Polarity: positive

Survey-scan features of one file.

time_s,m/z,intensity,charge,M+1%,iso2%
501,112.519,8.8e0,-,-,-
501,236.945,6.1e0,-,-,-
501,102.128,6.1e0,-,-,-
501,102.036,5.2e0,-,-,-
501,126.967,5.1e0,-,-,-
502,183.991,8.1e0,-,-,-
502,187.965,5.1e0,-,-,-
503,149.957,5.1e0,-,-,-
503,137.996,4.1e0,-,-,-
503,201.016,2.8e1,-,-,-
503,111.988,2.0e1,-,-,-
504,155.004,3.1e1,-,-,-
504,113.023,1.0e1,-,-,-
505,156.013,7.1e0,-,-,-
506,148.987,4.1e0,-,-,-
506,142.971,1.6e1,-,-,-
509,155.003,3.3e1,-,-,-
509,143.967,1.8e1,-,-,-
509,110.530,4.1e0,-,-,-
509,130.976,3.6e1,-,-,-
509,102.032,1.2e1,-,-,-
510,182.992,3.5e1,-,-,-
510,185.986,1.6e1,-,-,-
511,117.939,4.1e0,-,-,-
511,100.017,7.1e0,-,-,-
512,186.965,4.1e1,-,-,-
512,115.971,2.3e1,-,-,-
513,142.965,1.0e1,-,-,-
514,109.985,5.1e0,-,-,-
515,100.514,2.0e1,-,-,-
515,113.065,8.3e0,-,-,-
515,130.011,5.1e0,-,-,-
515,182.989,3.4e1,-,-,-
515,112.972,1.6e1,-,-,-
515,110.522,5.1e0,-,-,-
516,153.010,5.1e0,-,-,-
516,107.082,4.1e0,-,-,-
517,110.023,2.7e1,-,-,-
517,112.964,8.4e0,-,-,-
518,111.988,2.1e1,-,-,-
518,144.991,8.6e0,-,-,-
518,137.991,6.1e0,-,-,-
519,102.097,2.5e1,-,-,-
520,111.526,2.1e1,-,-,-
520,117.935,6.1e0,-,-,-
520,145.938,1.3e1,-,-,-
521,139.995,2.1e1,-,-,-
521,113.020,1.0e1,-,-,-
521,112.519,1.1e1,-,-,-
521,110.523,4.1e0,-,-,-
522,124.972,4.1e0,-,-,-
523,102.036,4.1e0,-,-,-
524,143.965,1.4e1,-,-,-
524,100.015,7.1e0,-,-,-
524,126.956,6.1e0,-,-,-
524,115.971,2.5e1,-,-,-
524,111.991,1.6e1,-,-,-
524,200.000,5.1e0,-,-,-
524,130.003,4.1e0,-,-,-
524,101.969,4.1e0,-,-,-
525,130.973,4.1e1,-,-,-
525,112.527,7.1e0,-,-,-
525,111.967,5.9e0,-,-,-
525,265.109,5.1e0,-,-,-
525,100.511,2.1e1,-,-,-
525,137.989,4.1e0,-,-,-
525,101.510,4.1e0,-,-,-
526,241.891,1.7e1,-,-,-
527,115.969,2.0e1,-,-,-
528,158.008,1.4e1,-,-,-
528,112.958,1.5e1,-,-,-
528,117.960,7.1e0,-,-,-
529,111.985,2.3e1,-,-,-
529,275.209,1.8e1,-,-,-
529,184.987,1.6e1,-,-,-
530,139.989,1.9e1,-,-,-
530,137.988,7.8e0,-,-,-
530,117.937,5.1e0,-,-,-
530,242.893,5.1e0,-,-,-
531,110.522,8.1e0,-,-,-
532,124.963,6.1e0,-,-,-
533,102.016,6.1e0,-,-,-
533,143.964,1.5e1,-,-,-
534,112.520,1.0e1,-,-,-
534,155.005,4.3e1,-,-,-
534,113.019,1.1e1,-,-,-
535,100.511,2.0e1,-,-,-
535,141.001,1.1e1,-,-,-
535,126.970,7.1e0,-,-,-
536,111.528,1.5e1,-,-,-
536,100.020,6.1e0,-,-,-
536,186.967,3.3e1,-,-,-
537,115.972,2.4e1,-,-,-
537,145.972,8.1e0,-,-,-
538,155.992,1.0e1,-,-,-
538,201.014,2.9e1,-,-,-
538,169.987,1.5e1,-,-,-
538,144.994,5.1e0,-,-,-
539,130.973,4.3e1,-,-,-
539,119.050,4.1e0,-,-,-
540,156.985,1.3e1,-,-,-
540,159.975,9.1e0,-,-,-
540,112.966,1.1e1,-,-,-
540,476.269,1.1e1,-,-,-
540,385.182,6.1e0,-,-,-
540,288.286,5.1e0,-,-,-
540,110.521,4.1e0,-,-,-
541,790.392,3.7e1,1,59,-
541,102.098,2.8e1,-,-,-
541,369.186,2.4e1,-,-,-
541,795.358,2.0e1,-,-,-
541,117.939,5.1e0,-,-,-
541,486.113,3.8e1,-,-,-
541,182.985,3.1e1,-,-,-
541,487.114,2.2e1,-,-,-
541,410.167,2.2e1,-,-,-
541,129.069,1.0e1,-,-,-
542,281.116,2.6e1,-,-,-
542,258.895,9.1e0,-,-,-
542,242.903,5.4e0,-,-,-
543,265.120,4.3e0,-,-,-
543,111.981,1.8e1,-,-,-
543,114.976,1.0e1,-,-,-
543,106.076,9.1e0,-,-,-
544,433.255,4.0e1,-,-,-
544,155.002,3.1e1,-,-,-
544,489.127,2.2e1,-,-,-
544,275.896,6.1e0,-,-,-
544,112.521,1.0e1,-,-,-
544,171.996,9.3e0,-,-,-
544,149.963,9.1e0,-,-,-
545,107.076,6.1e0,-,-,-
546,182.991,3.3e1,-,-,-
547,115.970,2.0e1,-,-,-
547,410.176,2.2e1,-,-,-
547,156.983,1.1e1,-,-,-
548,201.015,3.5e1,-,-,-
548,155.005,3.4e1,-,-,-
548,102.094,2.1e1,-,-,-
548,185.988,1.3e1,-,-,-
548,419.232,3.0e1,-,-,-
548,241.892,2.2e1,-,-,-
548,102.129,4.1e0,-,-,-
549,182.995,2.8e1,-,-,-
549,185.994,2.2e1,-,-,-
550,366.050,1.6e1,-,-,-
550,486.106,3.1e1,-,-,-
550,114.969,1.0e1,-,-,-
550,258.895,8.1e0,-,-,-
551,201.018,2.4e1,-,-,-
551,323.051,8.1e0,-,-,-
551,153.988,5.1e0,-,-,-
552,419.243,2.9e1,-,-,-
552,113.015,9.1e0,-,-,-
552,101.512,5.2e0,-,-,-
553,126.956,4.1e0,-,-,-
554,182.990,2.7e1,-,-,-
554,242.895,7.7e0,-,-,-
554,486.118,2.1e1,-,-,-
554,129.955,5.1e0,-,-,-
555,267.139,3.9e1,-,-,-
555,155.001,3.9e1,-,-,-
555,111.987,2.0e1,-,-,-
555,467.238,1.8e1,-,-,-
555,113.022,9.1e0,-,-,-
556,389.202,2.1e1,-,-,-
556,115.970,1.8e1,-,-,-
556,281.111,1.6e1,-,-,-
556,114.973,8.1e0,-,-,-
557,130.970,3.7e1,-,-,-
557,111.525,1.9e1,-,-,-
557,101.073,7.1e0,-,-,-
557,102.132,4.4e0,-,-,-
557,153.135,4.2e0,-,-,-
558,112.519,1.2e1,-,-,-
559,182.994,3.0e1,-,-,-
559,133.924,4.1e0,-,-,-
560,117.967,1.5e1,-,-,-
560,140.997,1.2e1,-,-,-
560,112.968,1.1e1,-,-,-
560,165.991,7.1e0,-,-,-
561,159.973,1.5e1,-,-,-
562,172.004,1.2e1,-,-,-
562,187.979,6.1e0,-,-,-
562,144.993,6.1e0,-,-,-
563,169.983,1.7e1,-,-,-
564,130.974,3.4e1,-,-,-
564,303.889,1.0e1,-,-,-
564,101.072,9.1e0,-,-,-
564,156.001,6.1e0,-,-,-
564,143.968,1.7e1,-,-,-
564,138.970,5.1e0,-,-,-
564,102.133,4.8e0,-,-,-
564,107.076,4.1e0,-,-,-
566,165.995,7.1e0,-,-,-
566,100.970,4.1e0,-,-,-
567,110.521,8.8e0,-,-,-
567,117.964,6.1e0,-,-,-
567,114.971,1.0e1,-,-,-
568,100.515,2.2e1,-,-,-
568,143.962,1.6e1,-,-,-
569,169.984,1.2e1,-,-,-
569,109.025,6.1e0,-,-,-
569,101.013,4.1e0,-,-,-
569,111.986,1.9e1,-,-,-
569,111.526,1.8e1,-,-,-
569,102.097,1.6e1,-,-,-
570,100.018,1.0e1,-,-,-
570,185.994,1.2e1,-,-,-
570,165.991,8.1e0,-,-,-
570,125.974,6.1e0,-,-,-
570,102.037,4.1e0,-,-,-
571,115.969,2.1e1,-,-,-
571,139.983,1.9e1,-,-,-
571,182.996,3.5e1,-,-,-
571,184.991,2.0e1,-,-,-
571,110.526,7.1e0,-,-,-
573,100.511,2.2e1,-,-,-
574,258.886,8.2e0,-,-,-
574,101.510,6.2e0,-,-,-
575,128.958,4.4e1,-,-,-
575,130.971,3.4e1,-,-,-
575,201.012,2.0e1,-,-,-
575,126.965,6.1e0,-,-,-
575,102.091,1.2e1,-,-,-
576,100.015,1.1e1,-,-,-
576,117.964,7.2e0,-,-,-
576,186.966,3.5e1,-,-,-
576,149.953,5.2e0,-,-,-
576,223.990,5.1e0,-,-,-
577,115.971,1.6e1,-,-,-
577,199.017,5.1e0,-,-,-
578,303.895,9.1e0,-,-,-
578,172.003,7.3e0,-,-,-
578,111.521,1.5e1,-,-,-
579,130.003,4.1e0,-,-,-
579,130.974,3.6e1,-,-,-
580,102.097,2.3e1,-,-,-
580,112.974,1.2e1,-,-,-
581,147.980,4.1e0,-,-,-
582,101.073,6.1e0,-,-,-
582,101.511,6.1e0,-,-,-
582,169.985,1.6e1,-,-,-
583,102.093,1.4e1,-,-,-
583,141.000,1.2e1,-,-,-
583,113.020,1.0e1,-,-,-
584,155.011,2.7e1,-,-,-
584,102.014,4.9e0,-,-,-
585,115.968,1.8e1,-,-,-
585,142.974,1.2e1,-,-,-
585,129.949,6.1e0,-,-,-
586,201.018,2.4e1,-,-,-
586,143.048,4.1e0,-,-,-
586,100.018,1.1e1,-,-,-
587,100.513,2.4e1,-,-,-
588,143.963,2.0e1,-,-,-
588,114.973,6.1e0,-,-,-
589,158.008,8.5e0,-,-,-
590,115.971,2.0e1,-,-,-
590,186.002,1.5e1,-,-,-
590,141.005,9.1e0,-,-,-
591,130.971,2.7e1,-,-,-
592,101.077,9.1e0,-,-,-
592,155.004,3.2e1,-,-,-
593,128.960,3.7e1,-,-,-
593,201.018,2.5e1,-,-,-
593,158.009,8.1e0,-,-,-
594,102.097,1.4e1,-,-,-
594,101.507,4.1e0,-,-,-
595,137.994,8.1e0,-,-,-
596,139.989,3.1e1,-,-,-
596,183.087,1.6e1,-,-,-
596,117.972,9.1e0,-,-,-
596,100.012,6.7e0,-,-,-
596,171.157,6.1e0,-,-,-
596,126.963,5.1e0,-,-,-
597,415.222,3.2e1,-,-,-
597,101.513,5.1e0,-,-,-
597,110.523,7.1e0,-,-,-
598,186.962,2.8e1,-,-,-
599,111.524,1.8e1,-,-,-
599,516.321,6.1e0,-,-,-
599,184.991,2.1e1,-,-,-
599,125.977,5.1e0,-,-,-
600,176.977,5.1e0,-,-,-
601,110.022,3.7e1,-,-,-
601,100.513,2.8e1,-,-,-
603,415.227,3.3e1,-,-,-
603,139.995,2.9e1,-,-,-
603,140.961,5.2e0,-,-,-
603,182.989,3.0e1,-,-,-
603,143.964,1.5e1,-,-,-
604,204.971,5.1e0,-,-,-
604,128.957,3.5e1,-,-,-
604,100.515,2.1e1,-,-,-
605,130.975,2.8e1,-,-,-
605,121.126,4.1e0,-,-,-
606,293.225,5.1e0,-,-,-
607,111.122,1.3e1,-,-,-
607,124.963,5.1e0,-,-,-
608,101.510,6.1e0,-,-,-
608,112.523,1.3e1,-,-,-
608,145.930,6.1e0,-,-,-
609,138.991,7.1e0,-,-,-
609,140.000,2.2e1,-,-,-
610,115.973,1.6e1,-,-,-
610,141.002,1.6e1,-,-,-
610,261.226,1.1e1,-,-,-
610,112.964,1.0e1,-,-,-
610,128.961,3.2e1,-,-,-
610,186.968,3.1e1,-,-,-
610,415.231,2.6e1,-,-,-
610,130.972,2.4e1,-,-,-
610,115.969,2.3e1,-,-,-
610,130.007,5.1e0,-,-,-
610,137.997,4.1e0,-,-,-
611,114.978,6.7e0,-,-,-
611,102.097,1.8e1,-,-,-
612,155.005,3.2e1,-,-,-
612,730.298,1.9e1,-,-,-
612,169.987,1.0e1,-,-,-
612,137.973,5.1e0,-,-,-
612,353.279,4.1e1,-,-,-
612,460.270,1.7e1,-,-,-
612,100.017,1.0e1,-,-,-
612,516.281,6.1e0,-,-,-
612,101.509,5.4e0,-,-,-
613,119.088,4.1e0,-,-,-
613,128.955,2.6e1,-,-,-
613,140.997,1.4e1,-,-,-
613,114.971,9.1e0,-,-,-
614,186.963,2.5e1,-,-,-
614,159.979,8.1e0,-,-,-
615,201.014,3.2e1,-,-,-
615,139.994,2.8e1,-,-,-
615,367.150,1.4e1,-,-,-
615,112.520,1.3e1,-,-,-
616,112.966,1.2e1,-,-,-
617,149.024,5.1e0,-,-,-
617,139.992,3.2e1,-,-,-
617,476.293,2.6e1,1,31,-
617,515.337,4.1e0,-,-,-
618,135.126,6.1e0,-,-,-
618,155.007,2.4e1,-,-,-
618,184.996,1.7e1,-,-,-
618,111.118,5.1e0,-,-,-
619,158.008,1.4e1,-,-,-
619,109.520,4.1e0,-,-,-
620,659.375,1.3e1,-,-,-
621,159.965,6.4e0,-,-,-
621,125.968,4.1e0,-,-,-
621,148.976,4.1e0,-,-,-
622,169.992,7.8e0,-,-,-
622,115.971,2.3e1,-,-,-
622,111.121,4.3e0,-,-,-
623,113.023,1.0e1,-,-,-
624,101.012,5.1e0,-,-,-
624,201.016,2.5e1,-,-,-
624,101.514,9.0e0,-,-,-
625,130.971,2.6e1,-,-,-
625,184.990,2.4e1,-,-,-
625,412.218,4.1e0,-,-,-
626,169.982,1.1e1,-,-,-
626,112.519,1.1e1,-,-,-
627,100.512,3.1e1,-,-,-
627,659.373,1.7e1,-,-,-
627,368.330,7.1e0,-,-,-
627,102.131,4.6e0,-,-,-
628,155.000,2.6e1,-,-,-
628,366.161,1.3e1,-,-,-
629,241.892,2.2e1,-,-,-
629,112.965,1.1e1,-,-,-
629,730.289,4.2e1,-,-,-
630,707.355,4.1e0,-,-,-
630,520.310,1.3e1,-,-,-
630,114.971,6.1e0,-,-,-
630,285.141,5.1e0,-,-,-
630,102.036,4.1e0,-,-,-
631,110.025,2.8e1,-,-,-
631,367.153,1.6e1,-,-,-
632,159.974,1.0e1,-,-,-
633,130.020,1.0e1,-,-,-
633,114.022,4.1e0,-,-,-
634,182.988,3.5e1,-,-,-
634,367.160,1.2e1,-,-,-
634,258.891,7.1e0,-,-,-
635,492.282,1.1e1,-,-,-
636,110.025,2.7e1,-,-,-
636,100.017,8.1e0,-,-,-
636,111.525,2.1e1,-,-,-
636,111.988,1.3e1,-,-,-
636,146.979,6.1e0,-,-,-
637,169.985,1.5e1,-,-,-
637,497.319,4.1e0,-,-,-
638,139.994,3.2e1,-,-,-
638,368.155,7.1e0,-,-,-
638,117.968,1.0e1,-,-,-
639,100.015,1.2e1,-,-,-
639,112.967,1.1e1,-,-,-
639,313.918,4.1e0,-,-,-
